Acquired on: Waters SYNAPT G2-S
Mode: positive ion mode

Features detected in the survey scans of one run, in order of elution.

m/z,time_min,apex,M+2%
840.6496,23.26,4.1e2,-
126.0224,23.26,3.8e2,-
764.2222,23.26,3.6e2,-
793.5457,23.26,3.6e2,-
758.5582,23.26,3.0e2,-
829.6579,23.32,1.0e3,-
718.5257,23.32,5.6e2,-
326.9644,23.32,4.4e2,-
340.3923,23.32,4.3e2,-
104.9932,23.32,3.7e2,-
292.1916,23.32,3.1e2,-
679.4394,23.40,7.5e2,-
533.3476,23.40,7.2e2,-
665.4573,23.40,6.4e2,-
311.2050,23.40,5.9e2,-
359.2397,23.40,5.9e2,-
517.3510,23.40,5.3e2,-
125.0260,23.40,4.0e2,-
452.6080,23.40,3.8e2,-
328.2078,23.40,3.8e2,-
158.1542,23.40,3.8e2,-
413.2677,23.46,7.9e2,-
717.3645,23.46,7.6e2,-
416.0361,23.46,5.0e2,-
345.1396,23.46,4.8e2,-
376.3521,23.46,4.8e2,-
278.1088,23.46,3.5e2,-
170.1320,23.54,1.0e3,-
723.5167,23.54,9.9e2,-
318.2788,23.54,6.1e2,-
473.3218,23.54,6.0e2,-
753.2308,23.54,5.0e2,-
239.1476,23.54,4.9e2,-
753.4669,23.54,4.3e2,-
822.7438,23.54,4.2e2,-
686.4350,23.54,4.1e2,-
479.2792,23.54,3.5e2,-
301.0752,23.54,3.1e2,-
813.5998,23.60,5.6e2,-
225.1960,23.60,5.3e2,-
753.2385,23.60,5.3e2,-
693.1775,23.60,5.1e2,-
495.2634,23.60,3.9e2,-
829.6774,23.66,7.0e2,-
371.2274,23.66,6.5e2,-
842.6753,23.66,6.0e2,-
498.2379,23.66,5.1e2,-
811.6089,23.66,5.1e2,-
542.2640,23.66,5.0e2,-
318.7198,23.66,4.5e2,-
829.6433,23.66,4.5e2,-
828.6467,23.66,4.4e2,-
144.9279,23.66,4.3e2,-
776.5801,23.66,4.3e2,-
720.5154,23.74,5.9e2,-
415.2805,23.74,5.5e2,-
696.4347,23.74,4.6e2,-
441.2962,23.74,4.3e2,-
805.4126,23.80,6.4e2,-
454.2103,23.80,5.9e2,-
760.5807,23.80,5.3e2,-
211.1814,23.80,4.9e2,-
803.6613,23.80,4.8e2,-
750.5241,23.80,4.5e2,-
570.5955,23.80,4.5e2,-
679.4297,23.80,4.3e2,-
577.3317,23.80,4.0e2,-
577.5164,23.80,4.0e2,-
577.3700,23.88,9.7e2,-
366.1605,23.88,7.5e2,-
403.3598,23.88,5.6e2,-
814.6302,23.88,5.5e2,-
703.4220,23.88,5.0e2,-
437.2345,23.88,4.9e2,-
388.2539,23.88,4.3e2,-
266.1970,23.88,4.0e2,-
661.4644,23.88,4.0e2,-
360.9580,23.88,3.6e2,-
664.4441,23.94,9.1e2,-
839.6310,23.94,8.2e2,-
309.2207,23.94,7.6e2,-
775.6213,23.94,7.0e2,-
732.5432,23.94,7.0e2,-
830.6770,23.94,6.3e2,-
719.5146,23.94,5.4e2,-
847.7030,23.94,4.7e2,-
822.7514,23.94,4.3e2,-
271.1499,23.94,4.2e2,-
836.2446,24.02,9.6e2,-
752.2218,24.02,8.5e2,-
842.6628,24.02,7.8e2,-
621.3931,24.02,7.7e2,-
509.3585,24.02,7.7e2,-
437.2059,24.02,7.2e2,-
813.6395,24.02,6.6e2,-
844.6687,24.02,6.6e2,-
367.1561,24.02,6.4e2,-
706.4945,24.02,4.3e2,-
411.1831,24.02,4.2e2,-
734.5276,24.08,5.9e2,-
679.4436,24.08,5.9e2,-
848.7653,24.08,5.3e2,-
731.5320,24.08,5.2e2,-
240.9863,24.08,4.8e2,-
261.1944,24.08,4.5e2,-
354.2831,24.08,4.5e2,-
785.5963,24.08,4.3e2,-
227.2004,24.08,4.1e2,-
264.7544,24.08,2.9e2,-
668.6169,24.13,1.1e3,-
733.5417,24.13,4.9e2,-
244.7871,24.13,4.9e2,-
692.4847,24.13,3.8e2,-
632.1159,24.13,3.4e2,-
817.6441,24.22,9.2e2,-
837.2251,24.22,8.2e2,-
435.2494,24.22,6.8e2,-
840.6309,24.22,6.0e2,-
533.3079,24.22,4.1e2,-
740.4595,24.22,3.9e2,-
270.3142,24.27,4.9e2,-
633.1087,24.27,4.3e2,-
827.6496,24.41,9.1e2,-
790.6380,24.41,6.3e2,-
381.1090,24.41,4.7e2,-
338.6880,24.41,4.6e2,-
571.2708,24.41,4.4e2,-
762.2046,24.49,1.0e3,-
810.7498,24.49,4.1e2,-
607.3858,24.55,7.5e2,-
500.1536,24.55,3.5e2,-
686.4391,24.61,3.7e2,-
813.6094,24.69,7.0e2,-
575.4978,24.69,5.5e2,-
